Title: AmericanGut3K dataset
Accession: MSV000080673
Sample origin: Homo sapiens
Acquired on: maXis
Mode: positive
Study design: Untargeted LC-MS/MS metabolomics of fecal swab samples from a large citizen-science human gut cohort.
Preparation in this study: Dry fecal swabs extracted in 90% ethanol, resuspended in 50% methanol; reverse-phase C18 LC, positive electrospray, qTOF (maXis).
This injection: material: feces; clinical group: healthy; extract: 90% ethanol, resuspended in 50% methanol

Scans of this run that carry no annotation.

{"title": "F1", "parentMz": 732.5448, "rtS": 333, "mz": [113.100, 117.091, 124.081, 177.109, 349.260, 371.159, 605.424, 638.396, 730.439, 732.553], "rel": [324, 964, 441, 358, 358, 358, 338, 331, 434, 999]}

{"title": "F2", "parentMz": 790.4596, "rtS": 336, "mz": [89.061, 133.085, 199.167, 690.536, 693.476, 694.482, 695.480, 709.456, 710.467, 715.505], "rel": [19, 23, 20, 25, 999, 316, 66, 19, 19, 25]}

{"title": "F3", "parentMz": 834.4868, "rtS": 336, "mz": [131.087, 177.115, 719.506, 733.551, 737.501, 738.508, 739.508, 753.466, 759.540, 818.464], "rel": [19, 18, 22, 29, 999, 388, 114, 33, 21, 18]}

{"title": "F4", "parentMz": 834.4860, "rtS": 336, "mz": [89.060, 133.084, 733.555, 737.502, 738.505, 739.510, 740.508, 740.547, 753.475, 759.553], "rel": [36, 20, 55, 999, 338, 82, 20, 16, 35, 37]}

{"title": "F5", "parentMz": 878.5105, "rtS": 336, "mz": [177.109, 221.138, 301.272, 597.960, 763.511, 777.577, 781.528, 782.330, 782.530, 783.532], "rel": [22, 30, 22, 18, 21, 56, 999, 19, 368, 102]}

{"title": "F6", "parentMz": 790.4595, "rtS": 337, "mz": [177.111, 199.168, 675.468, 689.526, 690.530, 693.399, 693.476, 694.479, 695.472, 709.441], "rel": [29, 36, 24, 33, 25, 29, 999, 413, 87, 23]}

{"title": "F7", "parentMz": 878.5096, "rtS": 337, "mz": [133.087, 221.137, 777.572, 778.581, 781.530, 782.532, 783.535, 784.529, 798.515, 803.579], "rel": [26, 25, 19, 24, 999, 442, 138, 24, 22, 50]}

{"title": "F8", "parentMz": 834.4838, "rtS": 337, "mz": [89.061, 199.171, 497.252, 719.500, 733.554, 737.503, 738.504, 739.510, 753.457, 759.555], "rel": [29, 24, 30, 34, 26, 999, 424, 150, 31, 38]}

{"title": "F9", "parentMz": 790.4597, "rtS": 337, "mz": [89.061, 133.086, 199.169, 675.475, 689.512, 693.477, 694.484, 695.480, 709.451, 715.518], "rel": [29, 41, 35, 30, 28, 999, 352, 110, 47, 43]}

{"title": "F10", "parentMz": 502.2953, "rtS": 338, "mz": [89.062, 327.287, 361.281, 373.222, 433.198, 440.156, 457.313, 458.167, 484.280, 502.292], "rel": [247, 256, 488, 279, 279, 456, 284, 267, 264, 999]}

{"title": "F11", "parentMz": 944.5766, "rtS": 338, "mz": [89.058, 133.086, 177.115, 213.219, 257.249, 864.627, 865.628, 866.640, 869.582, 870.589], "rel": [137, 205, 193, 182, 90, 751, 450, 149, 999, 246]}

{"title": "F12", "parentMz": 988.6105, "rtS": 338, "mz": [89.062, 117.090, 133.088, 175.096, 177.111, 908.654, 909.655, 910.642, 913.602, 914.619], "rel": [160, 74, 196, 87, 263, 681, 240, 120, 999, 176]}

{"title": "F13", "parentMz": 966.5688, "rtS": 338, "mz": [133.087, 177.118, 851.563, 865.633, 869.449, 869.576, 870.584, 871.592, 872.579, 891.630], "rel": [43, 60, 53, 117, 52, 999, 603, 138, 50, 67]}

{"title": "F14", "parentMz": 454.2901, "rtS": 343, "mz": [124.993, 135.118, 138.137, 159.111, 220.123, 275.206, 279.244, 313.276, 333.237, 391.210], "rel": [138, 92, 95, 102, 92, 135, 99, 999, 102, 102]}

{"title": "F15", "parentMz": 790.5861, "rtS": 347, "mz": [117.091, 133.087, 176.096, 630.722, 675.461, 693.473, 694.479, 695.488, 773.581, 790.585], "rel": [146, 49, 39, 44, 70, 999, 367, 75, 46, 272]}

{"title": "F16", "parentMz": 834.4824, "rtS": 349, "mz": [135.080, 149.097, 719.507, 736.482, 737.503, 738.510, 739.512, 740.501, 759.561, 779.372], "rel": [46, 52, 84, 49, 999, 364, 172, 49, 52, 47]}

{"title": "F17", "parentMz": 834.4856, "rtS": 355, "mz": [81.071, 89.061, 133.086, 351.230, 719.490, 737.502, 738.510, 739.513, 753.473, 759.533], "rel": [22, 38, 22, 26, 22, 999, 445, 79, 32, 43]}

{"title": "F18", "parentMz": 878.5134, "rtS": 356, "mz": [133.089, 763.500, 777.576, 781.530, 782.529, 783.540, 784.535, 803.571, 821.459, 874.524], "rel": [26, 16, 48, 999, 392, 99, 23, 29, 19, 18]}

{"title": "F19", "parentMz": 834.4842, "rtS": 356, "mz": [89.060, 133.088, 144.078, 177.112, 411.252, 719.487, 737.504, 738.504, 739.504, 830.490], "rel": [32, 32, 25, 25, 25, 37, 999, 379, 63, 25]}

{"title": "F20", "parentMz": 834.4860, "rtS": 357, "mz": [89.059, 133.089, 339.233, 719.486, 733.549, 737.502, 738.503, 739.505, 740.537, 830.490], "rel": [34, 32, 46, 27, 37, 999, 454, 96, 33, 31]}

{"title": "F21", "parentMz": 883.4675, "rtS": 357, "mz": [89.060, 763.521, 781.528, 782.527, 783.538, 784.535, 803.571, 804.577, 881.420, 883.468], "rel": [61, 82, 97, 343, 157, 34, 113, 56, 49, 999]}

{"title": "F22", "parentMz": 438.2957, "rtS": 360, "mz": [89.058, 153.114, 171.012, 239.124, 266.284, 318.195, 364.255, 379.204, 423.324, 438.301], "rel": [360, 160, 187, 187, 944, 146, 187, 173, 150, 999]}

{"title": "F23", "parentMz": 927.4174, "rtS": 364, "mz": [197.137, 305.224, 747.346, 867.400, 868.381, 923.583, 924.080, 925.445, 925.543, 927.418], "rel": [75, 64, 135, 167, 71, 92, 64, 242, 149, 999]}

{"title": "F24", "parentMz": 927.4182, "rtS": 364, "mz": [133.083, 807.370, 848.627, 853.587, 867.402, 868.398, 923.579, 925.435, 925.555, 927.414], "rel": [95, 90, 169, 118, 172, 87, 85, 308, 128, 999]}

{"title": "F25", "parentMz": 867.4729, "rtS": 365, "mz": [133.087, 177.109, 507.304, 747.514, 765.543, 766.534, 767.542, 787.589, 788.583, 867.469], "rel": [105, 112, 84, 68, 95, 275, 123, 137, 93, 999]}

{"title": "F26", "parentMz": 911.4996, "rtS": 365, "mz": [133.086, 791.534, 809.579, 810.565, 811.568, 812.570, 831.602, 832.622, 909.441, 911.502], "rel": [58, 46, 54, 337, 165, 43, 107, 68, 47, 999]}

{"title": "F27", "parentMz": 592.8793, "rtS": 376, "mz": [89.060, 121.064, 133.086, 177.112, 227.201, 247.205, 291.235, 584.364, 589.355, 592.879], "rel": [701, 357, 818, 407, 345, 255, 292, 290, 344, 999]}

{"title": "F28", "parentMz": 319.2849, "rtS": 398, "mz": [89.059, 133.088, 134.092, 151.094, 222.228, 264.824, 274.885, 281.234, 300.267, 319.285], "rel": [901, 589, 154, 999, 124, 120, 137, 128, 162, 226]}

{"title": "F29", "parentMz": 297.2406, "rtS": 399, "mz": [81.067, 93.071, 95.086, 97.102, 157.125, 165.073, 174.153, 239.198, 249.243, 297.240], "rel": [97, 104, 180, 97, 107, 116, 94, 100, 94, 999]}

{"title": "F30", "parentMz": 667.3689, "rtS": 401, "mz": [133.084, 427.283, 487.303, 545.347, 547.326, 605.366, 607.344, 608.350, 665.380, 667.367], "rel": [54, 125, 181, 71, 198, 122, 330, 163, 351, 999]}

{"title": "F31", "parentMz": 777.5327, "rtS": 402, "mz": [85.103, 89.061, 133.085, 177.113, 188.104, 261.223, 291.230, 735.487, 775.459, 777.534], "rel": [41, 43, 29, 57, 43, 30, 50, 33, 31, 999]}

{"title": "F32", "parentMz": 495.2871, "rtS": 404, "mz": [95.085, 109.099, 373.273, 375.248, 376.255, 433.299, 435.271, 436.274, 493.312, 495.294], "rel": [40, 47, 44, 138, 64, 71, 235, 92, 116, 999]}

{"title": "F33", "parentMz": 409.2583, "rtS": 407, "mz": [81.068, 137.133, 163.138, 243.915, 289.219, 315.281, 349.233, 350.237, 407.271, 409.257], "rel": [44, 39, 26, 28, 42, 26, 154, 32, 76, 999]}

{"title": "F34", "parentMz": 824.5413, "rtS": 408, "mz": [133.087, 163.150, 175.102, 583.348, 763.422, 765.420, 821.467, 821.497, 822.008, 824.547], "rel": [132, 96, 105, 92, 96, 107, 87, 108, 114, 999]}

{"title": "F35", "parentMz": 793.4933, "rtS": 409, "mz": [133.089, 177.114, 256.231, 409.278, 549.388, 669.283, 735.483, 789.526, 790.978, 793.491], "rel": [133, 76, 84, 112, 94, 75, 99, 89, 99, 999]}

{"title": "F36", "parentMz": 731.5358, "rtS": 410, "mz": [133.087, 159.120, 255.232, 256.238, 491.333, 551.359, 611.377, 671.417, 713.498, 731.533], "rel": [134, 69, 999, 125, 77, 84, 74, 76, 70, 220]}

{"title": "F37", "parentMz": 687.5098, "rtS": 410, "mz": [87.043, 89.060, 133.086, 177.115, 255.231, 256.237, 463.256, 669.476, 685.397, 687.506], "rel": [38, 126, 115, 79, 999, 196, 40, 141, 30, 264]}

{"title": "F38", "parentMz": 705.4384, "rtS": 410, "mz": [125.000, 177.110, 184.072, 208.130, 563.493, 564.498, 647.443, 702.460, 703.586, 705.441], "rel": [70, 87, 765, 83, 134, 84, 72, 88, 144, 999]}

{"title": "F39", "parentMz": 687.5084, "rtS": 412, "mz": [89.060, 133.084, 255.232, 256.235, 431.339, 463.248, 669.477, 670.488, 681.388, 687.515], "rel": [54, 80, 999, 141, 29, 34, 75, 32, 35, 118]}

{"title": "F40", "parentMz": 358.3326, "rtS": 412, "mz": [81.069, 87.044, 95.088, 268.299, 280.293, 281.307, 340.320, 341.320, 356.278, 358.334], "rel": [69, 65, 103, 71, 168, 65, 999, 236, 173, 245]}

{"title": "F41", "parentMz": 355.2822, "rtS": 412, "mz": [81.071, 95.087, 151.152, 245.225, 263.238, 264.238, 280.279, 331.299, 340.323, 355.280], "rel": [101, 102, 102, 118, 258, 125, 85, 104, 241, 999]}

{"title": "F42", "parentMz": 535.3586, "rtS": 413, "mz": [117.091, 171.095, 177.103, 188.108, 255.234, 256.236, 532.349, 532.390, 533.379, 535.361], "rel": [54, 35, 46, 39, 586, 98, 33, 52, 33, 999]}

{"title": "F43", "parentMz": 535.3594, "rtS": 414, "mz": [117.092, 133.087, 146.110, 175.132, 233.176, 255.232, 256.235, 475.294, 533.281, 535.359], "rel": [61, 52, 44, 44, 66, 999, 160, 45, 44, 968]}

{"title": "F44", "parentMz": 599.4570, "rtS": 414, "mz": [161.133, 175.095, 255.233, 256.236, 359.290, 375.197, 537.330, 581.427, 596.396, 599.455], "rel": [52, 41, 999, 202, 36, 42, 46, 104, 48, 98]}

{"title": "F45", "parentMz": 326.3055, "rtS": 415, "mz": [86.058, 95.086, 109.103, 111.111, 137.131, 165.154, 306.283, 308.290, 324.293, 326.302], "rel": [97, 414, 283, 89, 139, 81, 102, 107, 126, 999]}

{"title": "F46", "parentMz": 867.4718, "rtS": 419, "mz": [507.344, 567.370, 627.385, 747.422, 807.463, 808.451, 863.477, 864.495, 865.497, 867.469], "rel": [99, 78, 152, 187, 225, 128, 113, 86, 272, 999]}

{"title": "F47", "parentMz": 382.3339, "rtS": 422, "mz": [100.078, 145.044, 165.128, 178.167, 207.168, 334.313, 356.259, 378.176, 380.348, 382.331], "rel": [999, 84, 93, 69, 72, 75, 72, 87, 129, 324]}

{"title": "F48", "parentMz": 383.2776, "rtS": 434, "mz": [121.101, 237.188, 281.302, 289.263, 292.303, 324.088, 348.338, 357.196, 367.333, 383.276], "rel": [266, 101, 120, 104, 999, 107, 104, 84, 97, 811]}

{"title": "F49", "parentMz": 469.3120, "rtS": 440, "mz": [99.079, 125.096, 147.061, 163.151, 209.113, 283.256, 351.208, 351.290, 466.547, 469.314], "rel": [85, 80, 88, 85, 107, 195, 168, 107, 127, 999]}

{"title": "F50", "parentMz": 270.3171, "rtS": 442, "mz": [88.076, 102.091, 115.112, 135.114, 139.080, 270.315], "rel": [44, 68, 57, 47, 61, 999]}

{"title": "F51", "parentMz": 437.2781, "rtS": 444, "mz": [85.101, 98.984, 125.104, 139.140, 153.123, 177.163, 317.248, 377.264, 378.271, 435.308], "rel": [150, 999, 130, 134, 183, 138, 130, 974, 288, 280]}

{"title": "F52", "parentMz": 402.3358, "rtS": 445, "mz": [95.087, 109.108, 121.064, 123.116, 135.116, 138.093, 349.082, 350.360, 400.337, 402.333], "rel": [29, 49, 627, 48, 41, 152, 38, 38, 38, 999]}

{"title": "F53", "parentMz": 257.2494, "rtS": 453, "mz": [83.083, 85.104, 95.085, 97.097, 104.080, 107.074, 117.088, 131.108, 176.135, 257.249], "rel": [68, 97, 60, 89, 79, 68, 71, 76, 58, 999]}

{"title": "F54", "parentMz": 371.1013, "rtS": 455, "mz": [91.058, 266.999, 268.977, 285.010, 286.012, 299.065, 355.069, 356.068, 357.069, 371.106], "rel": [265, 297, 329, 619, 171, 411, 999, 331, 291, 280]}

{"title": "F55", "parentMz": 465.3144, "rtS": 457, "mz": [154.977, 166.792, 173.136, 180.070, 227.210, 299.061, 387.205, 405.297, 463.308, 465.318], "rel": [61, 65, 67, 73, 75, 104, 77, 92, 71, 999]}

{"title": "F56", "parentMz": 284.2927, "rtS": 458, "mz": [114.091, 143.068, 232.879, 240.276, 242.290, 247.239, 259.902, 284.297], "rel": [29, 23, 27, 25, 29, 19, 32, 999]}

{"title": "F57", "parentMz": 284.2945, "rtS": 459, "mz": [85.105, 125.099, 149.132, 177.165, 181.165, 195.172, 208.889, 242.290, 248.246, 284.293], "rel": [87, 110, 93, 170, 107, 186, 120, 156, 163, 999]}

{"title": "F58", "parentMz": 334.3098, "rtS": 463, "mz": [97.100, 109.102, 131.091, 183.138, 201.150, 228.190, 256.022, 315.345, 332.357, 334.309], "rel": [68, 109, 56, 68, 77, 56, 86, 83, 65, 999]}

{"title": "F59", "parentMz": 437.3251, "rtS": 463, "mz": [98.985, 116.995, 133.078, 231.001, 261.257, 317.296, 337.304, 377.316, 393.319, 437.322], "rel": [999, 49, 73, 78, 88, 62, 52, 55, 75, 671]}

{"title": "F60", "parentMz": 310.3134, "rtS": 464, "mz": [83.089, 123.118, 128.111, 136.077, 214.875, 226.895, 268.306, 290.891, 294.111, 310.314], "rel": [98, 49, 69, 92, 84, 66, 260, 58, 58, 999]}

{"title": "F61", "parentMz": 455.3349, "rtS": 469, "mz": [89.063, 125.132, 133.085, 177.161, 193.025, 209.174, 239.199, 247.212, 309.282, 455.331], "rel": [93, 51, 64, 64, 59, 51, 55, 53, 64, 999]}

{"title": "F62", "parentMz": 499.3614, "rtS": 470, "mz": [85.105, 110.108, 121.104, 147.114, 168.107, 203.126, 291.220, 325.288, 497.345, 499.360], "rel": [105, 108, 108, 99, 91, 99, 88, 91, 999, 902]}

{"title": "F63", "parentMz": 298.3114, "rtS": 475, "mz": [84.078, 87.050, 143.088, 144.141, 256.260, 257.264, 296.299, 298.309], "rel": [44, 47, 49, 74, 262, 40, 42, 999]}

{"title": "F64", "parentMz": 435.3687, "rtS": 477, "mz": [98.983, 116.997, 181.004, 211.001, 229.000, 235.205, 248.012, 267.178, 341.274, 433.288], "rel": [999, 149, 65, 65, 61, 80, 56, 149, 56, 71]}

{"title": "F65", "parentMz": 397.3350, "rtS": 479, "mz": [101.098, 145.034, 209.078, 219.085, 282.275, 299.162, 338.356, 350.918, 395.231, 395.328], "rel": [837, 864, 810, 864, 837, 756, 918, 999, 837, 783]}

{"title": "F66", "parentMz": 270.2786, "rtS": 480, "mz": [84.081, 91.052, 95.084, 173.136, 229.088], "rel": [599, 913, 514, 999, 771]}

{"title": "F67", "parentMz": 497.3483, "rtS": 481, "mz": [155.099, 173.121, 220.911, 317.320, 494.338, 494.556, 494.848, 495.334, 495.564, 497.345], "rel": [70, 76, 80, 103, 85, 188, 91, 127, 146, 999]}

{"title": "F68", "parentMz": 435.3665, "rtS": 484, "mz": [98.984, 99.113, 100.988, 116.996, 119.086, 197.139, 200.989, 267.180, 286.215, 377.264], "rel": [999, 81, 54, 120, 62, 60, 60, 82, 75, 52]}

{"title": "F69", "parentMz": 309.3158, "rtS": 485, "mz": [81.070, 95.088, 109.073, 109.100, 221.225, 239.244, 270.277, 291.901, 307.271, 309.314], "rel": [129, 81, 81, 64, 69, 74, 115, 67, 83, 999]}

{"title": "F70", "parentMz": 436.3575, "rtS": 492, "mz": [98.984, 116.996, 165.988, 179.000, 251.072, 267.174, 269.179, 311.299, 391.192, 417.347], "rel": [999, 143, 38, 46, 35, 53, 36, 67, 35, 42]}

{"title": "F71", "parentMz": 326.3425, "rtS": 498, "mz": [124.115, 186.221, 261.900, 284.293, 284.845, 311.213, 324.325], "rel": [424, 749, 549, 999, 549, 424, 524]}

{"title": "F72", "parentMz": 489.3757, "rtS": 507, "mz": [85.115, 95.087, 113.138, 173.085, 311.296, 312.299, 322.123, 377.189, 434.268, 487.359], "rel": [116, 172, 122, 98, 999, 323, 95, 210, 98, 213]}

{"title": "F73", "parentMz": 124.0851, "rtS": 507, "mz": [124.035, 124.086, 124.143, 124.182], "rel": [54, 999, 71, 51]}

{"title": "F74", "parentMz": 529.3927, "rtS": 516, "mz": [99.078, 108.087, 115.074, 117.091, 146.113, 157.121, 175.134, 176.138, 233.176, 291.214], "rel": [174, 110, 128, 653, 233, 89, 999, 142, 363, 231]}

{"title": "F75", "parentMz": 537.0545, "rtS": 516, "mz": [117.091, 175.134, 186.123, 233.179, 244.165, 273.184, 281.293, 282.278, 313.197, 429.289], "rel": [999, 518, 475, 244, 296, 166, 306, 498, 166, 163]}

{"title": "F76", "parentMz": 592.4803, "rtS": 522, "mz": [171.139, 175.136, 199.171, 227.199, 228.202, 255.232, 256.236, 327.338, 590.420, 592.482], "rel": [622, 134, 736, 561, 164, 999, 207, 161, 129, 572]}

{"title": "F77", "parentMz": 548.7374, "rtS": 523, "mz": [109.103, 117.093, 146.111, 175.135, 233.176, 282.279, 291.211, 367.274, 407.298, 546.353], "rel": [79, 999, 159, 692, 126, 124, 82, 98, 79, 72]}

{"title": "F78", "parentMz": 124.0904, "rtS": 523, "mz": [84.043, 124.088], "rel": [50, 999]}

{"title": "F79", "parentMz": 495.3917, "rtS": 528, "mz": [98.984, 133.089, 206.143, 212.922, 230.250, 267.172, 270.040, 393.420, 435.375, 493.548], "rel": [999, 60, 60, 69, 61, 268, 56, 56, 210, 74]}

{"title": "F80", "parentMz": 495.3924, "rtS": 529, "mz": [98.984, 116.994, 155.012, 285.170, 435.356, 436.376, 457.340, 492.542, 493.225, 493.537], "rel": [999, 194, 46, 44, 180, 43, 139, 46, 46, 49]}

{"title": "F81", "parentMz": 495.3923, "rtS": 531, "mz": [81.068, 98.984, 115.074, 117.095, 121.102, 267.175, 313.278, 435.351, 457.330, 493.218], "rel": [112, 999, 108, 115, 101, 462, 105, 224, 216, 126]}

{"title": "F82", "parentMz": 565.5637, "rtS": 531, "mz": [117.091, 175.133, 233.171, 282.280, 299.306, 310.312, 311.324, 327.338, 563.517, 565.563], "rel": [217, 335, 147, 809, 274, 854, 170, 247, 220, 999]}

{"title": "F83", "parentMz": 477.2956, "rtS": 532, "mz": [80.973, 98.954, 98.985, 100.989, 116.995, 267.173, 268.171, 365.165, 435.361, 436.365], "rel": [35, 24, 999, 30, 55, 196, 25, 41, 171, 44]}

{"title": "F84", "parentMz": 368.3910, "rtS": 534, "mz": [126.101, 135.123, 142.941, 144.141, 195.132, 254.245, 293.252, 350.347, 366.372, 368.388], "rel": [104, 93, 93, 131, 77, 93, 79, 110, 241, 999]}

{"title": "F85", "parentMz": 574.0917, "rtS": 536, "mz": [115.077, 117.090, 118.093, 175.134, 186.124, 204.156, 215.142, 233.173, 244.166, 291.218], "rel": [156, 999, 152, 392, 318, 243, 367, 290, 184, 233]}

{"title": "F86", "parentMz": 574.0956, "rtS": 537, "mz": [81.030, 108.088, 117.091, 118.099, 175.135, 186.126, 195.150, 215.146, 233.171, 572.026], "rel": [202, 244, 999, 280, 925, 764, 172, 229, 392, 184]}

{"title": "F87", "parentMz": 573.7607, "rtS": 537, "mz": [99.080, 108.086, 117.092, 157.102, 175.133, 186.124, 204.154, 233.175, 244.160, 572.038], "rel": [264, 111, 999, 113, 522, 366, 151, 218, 115, 116]}

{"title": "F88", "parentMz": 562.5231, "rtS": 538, "mz": [281.295, 282.280, 283.281, 299.305, 300.309, 309.325, 310.311, 311.312, 327.336, 559.385], "rel": [119, 979, 169, 199, 57, 192, 999, 122, 122, 48]}

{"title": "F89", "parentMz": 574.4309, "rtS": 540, "mz": [81.030, 117.090, 157.124, 175.132, 186.125, 215.141, 227.191, 233.174, 291.213, 572.023], "rel": [137, 999, 131, 497, 304, 212, 90, 122, 131, 112]}

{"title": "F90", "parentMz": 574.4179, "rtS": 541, "mz": [81.030, 87.044, 117.091, 137.104, 175.135, 186.125, 215.156, 233.174, 244.169, 311.217], "rel": [176, 319, 999, 171, 668, 261, 246, 362, 176, 164]}

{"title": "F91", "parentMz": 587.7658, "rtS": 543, "mz": [117.090, 175.134, 177.116, 229.962, 233.174, 262.197, 282.192, 531.244, 558.025, 585.434], "rel": [999, 752, 215, 183, 617, 279, 252, 338, 220, 215]}

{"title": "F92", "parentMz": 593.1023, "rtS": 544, "mz": [87.046, 117.092, 175.132, 186.124, 257.250, 259.865, 310.313, 313.272, 337.274, 575.502], "rel": [278, 999, 466, 202, 182, 232, 496, 609, 205, 347]}

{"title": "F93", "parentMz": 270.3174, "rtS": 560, "mz": [83.088, 85.103, 149.138, 151.112, 193.159, 212.118, 270.316], "rel": [108, 108, 80, 65, 74, 68, 999]}

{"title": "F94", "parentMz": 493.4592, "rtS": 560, "mz": [95.085, 98.985, 264.269, 267.172, 282.282, 283.174, 375.371, 435.363, 436.361, 475.454], "rel": [191, 999, 322, 427, 183, 228, 202, 400, 270, 318]}

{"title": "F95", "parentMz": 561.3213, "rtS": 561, "mz": [87.043, 117.091, 124.088, 281.298, 282.277, 309.326, 310.311, 559.377, 559.521, 561.321], "rel": [211, 167, 144, 103, 455, 110, 488, 999, 151, 773]}

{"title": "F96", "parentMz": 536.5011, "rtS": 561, "mz": [100.075, 262.253, 264.269, 280.262, 281.297, 282.278, 299.306, 518.495, 519.497, 533.312], "rel": [173, 999, 227, 241, 128, 392, 149, 879, 401, 110]}

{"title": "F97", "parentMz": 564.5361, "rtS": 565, "mz": [262.254, 263.256, 280.263, 282.280, 283.285, 310.310, 327.335, 561.318, 562.328, 564.529], "rel": [213, 175, 344, 999, 207, 627, 310, 406, 247, 508]}

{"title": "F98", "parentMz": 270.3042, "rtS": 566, "mz": [99.120, 113.096, 153.935, 246.828], "rel": [999, 555, 488, 888]}

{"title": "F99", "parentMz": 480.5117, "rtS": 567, "mz": [87.044, 98.984, 158.122, 223.147, 299.310, 337.270, 368.446, 421.232, 478.384, 480.518], "rel": [145, 404, 67, 64, 67, 73, 64, 64, 67, 999]}

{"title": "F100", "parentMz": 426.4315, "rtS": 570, "mz": [97.105, 99.080, 109.104, 135.085, 137.096, 149.096, 175.115, 175.134, 379.284, 426.427], "rel": [217, 302, 198, 302, 264, 207, 349, 226, 320, 999]}
